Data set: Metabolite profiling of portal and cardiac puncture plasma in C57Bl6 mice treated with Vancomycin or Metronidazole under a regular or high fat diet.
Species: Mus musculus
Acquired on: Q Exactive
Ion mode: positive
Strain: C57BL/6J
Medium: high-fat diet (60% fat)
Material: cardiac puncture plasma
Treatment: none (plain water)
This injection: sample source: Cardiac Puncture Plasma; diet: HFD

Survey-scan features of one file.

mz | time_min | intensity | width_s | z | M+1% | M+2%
328.230 | 5.18 | 3.6e5 | 7 | - | - | -
682.477 | 5.18 | 1.9e5 | 6 | - | - | -
298.112 | 5.18 | 1.5e6 | 6 | 1 | 15 | -
544.384 | 5.18 | 2.5e5 | 6 | - | - | -
166.071 | 5.19 | 5.4e5 | 5 | - | - | -
305.155 | 5.19 | 1.9e5 | 6 | - | - | -
103.050 | 5.20 | 4.8e5 | 8 | - | - | -
284.176 | 5.20 | 1.9e5 | 6 | - | - | -
320.094 | 5.21 | 3.6e5 | 6 | - | - | -
653.959 | 5.21 | 2.1e5 | 8 | 1 | 23 | -
342.137 | 5.21 | 3.7e5 | 2 | - | - | -
159.030 | 5.21 | 2.2e5 | 5 | - | - | -
686.275 | 5.22 | 1.7e5 | 4 | - | - | -
653.458 | 5.22 | 2.5e5 | 6 | 1 | 29 | -
280.148 | 5.22 | 1.4e6 | 7 | 1 | 14 | -
273.046 | 5.22 | 8.5e5 | 8 | - | - | -
235.091 | 5.22 | 3.5e5 | 7 | - | - | -
544.886 | 5.23 | 1.8e5 | 6 | - | - | -
505.386 | 5.24 | 2.2e5 | 4 | - | - | -
624.437 | 5.25 | 2.4e5 | 8 | - | - | -
238.092 | 5.26 | 3.3e5 | 6 | 1 | 8 | -
130.158 | 5.27 | 9.6e5 | 16 | - | - | -
342.137 | 5.27 | 9.5e5 | 1 | - | - | -
141.958 | 5.27 | 5.9e5 | 6 | - | - | -
180.086 | 5.27 | 3.0e5 | 1 | - | - | -
98.511 | 5.27 | 2.3e5 | 1 | - | - | -
172.955 | 5.27 | 2.1e5 | 3 | - | - | -
260.073 | 5.28 | 6.0e5 | 13 | - | - | -
81.025 | 5.28 | 2.5e5 | 2 | - | - | -
114.091 | 5.28 | 2.1e5 | 55 | - | - | -
74.096 | 5.29 | 2.2e6 | 5 | - | - | -
624.938 | 5.29 | 1.9e5 | 7 | 1 | 22 | -
342.137 | 5.30 | 6.8e5 | 1 | - | - | -
364.118 | 5.30 | 2.2e5 | 1 | - | - | -
595.919 | 5.31 | 1.8e5 | 3 | - | - | -
257.111 | 5.31 | 3.1e5 | 5 | - | - | -
704.490 | 5.31 | 2.0e5 | 5 | 1 | 32 | -
196.153 | 5.31 | 2.7e5 | 26 | - | - | -
81.025 | 5.31 | 2.6e5 | 2 | - | - | -
342.137 | 5.32 | 3.3e5 | 3 | - | - | -
595.417 | 5.32 | 2.5e5 | 8 | - | - | -
366.099 | 5.32 | 2.3e5 | 2 | - | - | -
277.087 | 5.32 | 2.7e5 | 7 | - | - | -
296.043 | 5.33 | 1.7e5 | 16 | - | - | -
550.625 | 5.33 | 9.8e5 | 4 | 1 | 39 | 9
80.020 | 5.33 | 8.9e5 | 7 | - | - | -
233.062 | 5.33 | 6.3e5 | 7 | - | - | -
100.075 | 5.33 | 2.3e5 | 68 | - | - | -
364.119 | 5.33 | 1.9e5 | 3 | - | - | -
522.594 | 5.35 | 2.6e5 | 4 | 1 | 32 | -
81.025 | 5.35 | 2.3e5 | 2 | - | - | -
215.092 | 5.37 | 1.7e6 | 78 | 1 | 4 | -
675.470 | 5.37 | 2.4e5 | 6 | 2 | 72 | -
540.423 | 5.37 | 2.0e5 | 5 | 1 | 37 | -
211.043 | 5.38 | 2.4e5 | 9 | - | - | -
190.049 | 5.39 | 4.6e5 | 4 | 1 | 11 | -
244.060 | 5.39 | 2.4e5 | 8 | - | - | -
646.450 | 5.39 | 2.3e5 | 7 | - | - | -
222.078 | 5.39 | 1.9e5 | 9 | - | - | -
267.135 | 5.39 | 1.7e5 | 8 | - | - | -
80.024 | 5.40 | 2.1e6 | 2 | - | - | -
527.400 | 5.41 | 2.6e5 | 3 | 1 | 28 | -
144.981 | 5.41 | 9.6e5 | 34 | - | - | -
74.096 | 5.42 | 2.4e6 | 9 | - | - | -
220.062 | 5.42 | 4.0e5 | 7 | 1 | 11 | -
80.024 | 5.43 | 1.8e6 | 3 | - | - | -
173.077 | 5.44 | 2.4e5 | 17 | - | - | -
80.020 | 5.44 | 6.1e5 | 18 | - | - | -
203.034 | 5.44 | 3.9e5 | 4 | 1 | 9 | -
181.052 | 5.45 | 8.6e5 | 6 | - | - | -
226.109 | 5.45 | 3.7e5 | 5 | 1 | 12 | -
743.195 | 5.45 | 3.0e5 | 3 | 1 | 38 | 50
260.051 | 5.45 | 2.6e5 | 5 | - | - | -
183.112 | 5.45 | 5.8e5 | 4 | 1 | 12 | -
223.987 | 5.45 | 3.0e5 | 69 | - | - | -
201.983 | 5.46 | 1.1e6 | 5 | - | - | -
141.003 | 5.46 | 3.3e5 | 6 | - | - | -
205.067 | 5.47 | 2.0e6 | 5 | 1 | 7 | -
708.141 | 5.47 | 1.3e6 | 4 | 1 | 39 | 15
155.053 | 5.47 | 9.5e5 | 3 | 1 | 4 | -
248.062 | 5.47 | 5.3e5 | 3 | 1 | 10 | -
465.166 | 5.47 | 4.1e5 | 3 | 1 | 16 | -
80.024 | 5.47 | 1.4e6 | 2 | - | - | -
222.096 | 5.48 | 1.1e6 | 13 | 1 | 11 | -
312.128 | 5.48 | 3.1e5 | 4 | - | - | -
204.085 | 5.48 | 1.2e6 | 14 | 1 | 9 | -
112.050 | 5.48 | 2.3e5 | 5 | - | - | -
226.081 | 5.49 | 1.3e6 | 4 | - | - | -
159.968 | 5.49 | 2.8e5 | 3 | - | - | -
126.054 | 5.49 | 1.7e5 | 59 | - | - | -
290.083 | 5.49 | 2.0e5 | 5 | - | - | -
774.536 | 5.50 | 1.4e6 | 3 | 1 | 46 | -
780.581 | 5.50 | 7.6e5 | 8 | 1 | 56 | -
86.282 | 5.50 | 2.1e5 | 3 | - | - | -
772.520 | 5.51 | 1.9e5 | 3 | 1 | 61 | -
138.054 | 5.51 | 1.8e5 | 13 | - | - | -
141.000 | 5.52 | 3.9e5 | 11 | - | - | -
762.535 | 5.52 | 2.1e5 | 3 | - | - | -
140.106 | 5.52 | 2.6e5 | 13 | - | - | -
345.229 | 5.53 | 3.1e5 | 6 | 1 | 15 | -
327.199 | 5.53 | 2.2e5 | 7 | 1 | 15 | -
549.413 | 5.54 | 2.3e5 | 3 | 2 | 68 | -
214.084 | 5.54 | 2.0e5 | 3 | - | - | -
792.546 | 5.54 | 2.5e6 | 3 | - | - | -
790.531 | 5.54 | 2.2e6 | 3 | 1 | 56 | -
344.225 | 5.54 | 1.9e6 | 6 | - | - | -
724.521 | 5.54 | 1.8e6 | 3 | 1 | 45 | -
136.061 | 5.54 | 4.3e5 | 2 | - | - | -
788.514 | 5.54 | 2.3e5 | 4 | 1 | 39 | -
216.084 | 5.55 | 7.4e5 | 76 | - | - | -
793.550 | 5.56 | 1.2e6 | 3 | 1 | 38 | 11
362.333 | 5.56 | 4.9e5 | 4 | 1 | 30 | -
428.246 | 5.56 | 2.1e5 | 9 | - | - | -
782.598 | 5.56 | 9.0e5 | 5 | 1 | 51 | 17
136.061 | 5.56 | 5.4e5 | 2 | 1 | 8 | -
186.075 | 5.56 | 3.6e5 | 13 | - | - | -
387.355 | 5.56 | 2.9e5 | 3 | 1 | 28 | -
360.336 | 5.57 | 1.6e6 | 4 | 1 | 23 | -
85.393 | 5.57 | 1.9e5 | 3 | - | - | -
385.086 | 5.57 | 2.4e6 | 4 | 1 | 19 | 9
388.391 | 5.57 | 6.1e5 | 3 | 1 | 32 | -
267.153 | 5.58 | 7.5e5 | 7 | - | - | -
762.499 | 5.58 | 2.9e5 | 4 | 1 | 40 | -
754.567 | 5.59 | 1.9e6 | 4 | 1 | 51 | 15
84.945 | 5.59 | 3.3e5 | 3 | - | - | -
84.943 | 5.59 | 2.2e5 | 3 | - | - | -
750.536 | 5.60 | 1.9e6 | 4 | 1 | 46 | -
394.321 | 5.60 | 2.2e5 | 4 | - | - | -
728.552 | 5.60 | 6.0e5 | 4 | 1 | 47 | -
342.370 | 5.61 | 2.7e5 | 3 | 1 | 26 | -
738.500 | 5.61 | 2.1e5 | 3 | 1 | 52 | -
727.540 | 5.61 | 2.4e5 | 4 | - | - | -
474.203 | 5.61 | 2.2e5 | 3 | 1 | 27 | -
726.537 | 5.62 | 4.7e5 | 4 | - | - | -
700.521 | 5.63 | 5.0e5 | 3 | 1 | 47 | -
745.492 | 5.63 | 3.0e5 | 3 | 1 | 53 | -
276.068 | 5.64 | 1.1e6 | 4 | 1 | 15 | 5
307.163 | 5.64 | 2.0e5 | 3 | - | - | -
742.532 | 5.64 | 2.1e6 | 3 | 1 | 43 | -
110.019 | 5.64 | 5.0e5 | 3 | - | - | -
758.598 | 5.65 | 5.1e5 | 3 | 1 | 49 | -
714.307 | 5.65 | 2.5e5 | 3 | 1 | 41 | -
393.308 | 5.65 | 2.1e5 | 3 | - | - | -
173.091 | 5.65 | 4.8e5 | 5 | 1 | 11 | -
366.289 | 5.65 | 7.3e5 | 4 | 1 | 28 | 31
185.127 | 5.65 | 4.9e5 | 4 | - | - | -
760.612 | 5.65 | 2.0e5 | 4 | 1 | 46 | -
348.323 | 5.66 | 2.8e5 | 6 | - | - | -
98.511 | 5.66 | 3.8e5 | 1 | - | - | -
224.010 | 5.66 | 2.3e5 | 1 | - | - | -
186.980 | 5.66 | 1.7e5 | 4 | - | - | -
226.142 | 5.67 | 5.8e5 | 7 | 1 | 15 | -
730.568 | 5.67 | 1.4e6 | 3 | 1 | 42 | -
732.583 | 5.67 | 6.6e5 | 3 | 1 | 45 | 15
122.096 | 5.67 | 3.7e5 | 65 | - | - | -
428.186 | 5.67 | 3.4e5 | 4 | 1 | 22 | -
714.501 | 5.68 | 2.0e5 | 3 | - | - | -
270.313 | 5.68 | 5.5e5 | 4 | - | - | -
140.999 | 5.68 | 3.8e5 | 25 | - | - | -
80.024 | 5.69 | 9.6e5 | 1 | - | - | -
677.241 | 5.69 | 2.7e5 | 7 | 1 | 49 | -
704.552 | 5.69 | 2.5e5 | 3 | 1 | 42 | -
702.537 | 5.69 | 3.2e5 | 4 | 1 | 39 | -
571.425 | 5.69 | 2.5e5 | 3 | - | - | -
141.958 | 5.70 | 1.7e6 | 2 | - | - | -
159.968 | 5.70 | 6.3e5 | 2 | - | - | -
172.955 | 5.70 | 4.1e5 | 2 | - | - | -
98.511 | 5.70 | 3.9e5 | 2 | - | - | -
180.989 | 5.70 | 2.3e5 | 2 | - | - | -
254.158 | 5.71 | 4.0e5 | 11 | 1 | 11 | -
496.204 | 5.71 | 2.6e5 | 4 | - | - | -
340.355 | 5.72 | 2.1e6 | 5 | 1 | 22 | 2
130.158 | 5.73 | 1.3e6 | 27 | - | - | -
74.096 | 5.73 | 2.6e6 | 3 | - | - | -
374.339 | 5.73 | 5.0e5 | 4 | 1 | 31 | -
231.082 | 5.73 | 2.1e5 | 13 | 1 | 14 | -
262.178 | 5.74 | 3.6e5 | 7 | 1 | 23 | -
468.438 | 5.74 | 7.5e5 | 3 | 1 | 35 | 7
361.271 | 5.74 | 2.1e5 | 3 | 1 | 32 | -
371.278 | 5.75 | 1.8e5 | 3 | 2 | 42 | -
256.298 | 5.75 | 2.5e5 | 5 | - | - | -
130.158 | 5.76 | 1.5e6 | 2 | - | - | -
335.092 | 5.76 | 2.8e5 | 7 | - | - | -
296.043 | 5.76 | 1.9e5 | 20 | - | - | -
157.060 | 5.76 | 5.0e5 | 4 | - | - | -
74.096 | 5.77 | 2.8e6 | 3 | - | - | -
130.158 | 5.77 | 1.9e6 | 1 | - | - | -
214.084 | 5.77 | 2.2e5 | 8 | - | - | -
440.407 | 5.80 | 1.5e6 | 3 | 1 | 29 | 4
312.324 | 5.80 | 4.7e5 | 7 | - | - | -
346.308 | 5.80 | 2.3e6 | 4 | 1 | 24 | 3
163.132 | 5.80 | 6.2e5 | 74 | - | - | -
314.339 | 5.80 | 2.3e5 | 3 | 1 | 23 | -
516.191 | 5.81 | 7.9e5 | 5 | 1 | 27 | 5
112.050 | 5.81 | 4.7e5 | 5 | - | - | -
258.107 | 5.81 | 4.4e5 | 4 | 1 | 12 | -
615.175 | 5.81 | 2.6e5 | 3 | 1 | 44 | -
286.308 | 5.81 | 2.3e5 | 3 | 1 | 17 | -
228.267 | 5.81 | 2.1e6 | 4 | 1 | 15 | -
173.091 | 5.81 | 1.1e6 | 4 | 1 | 8 | -
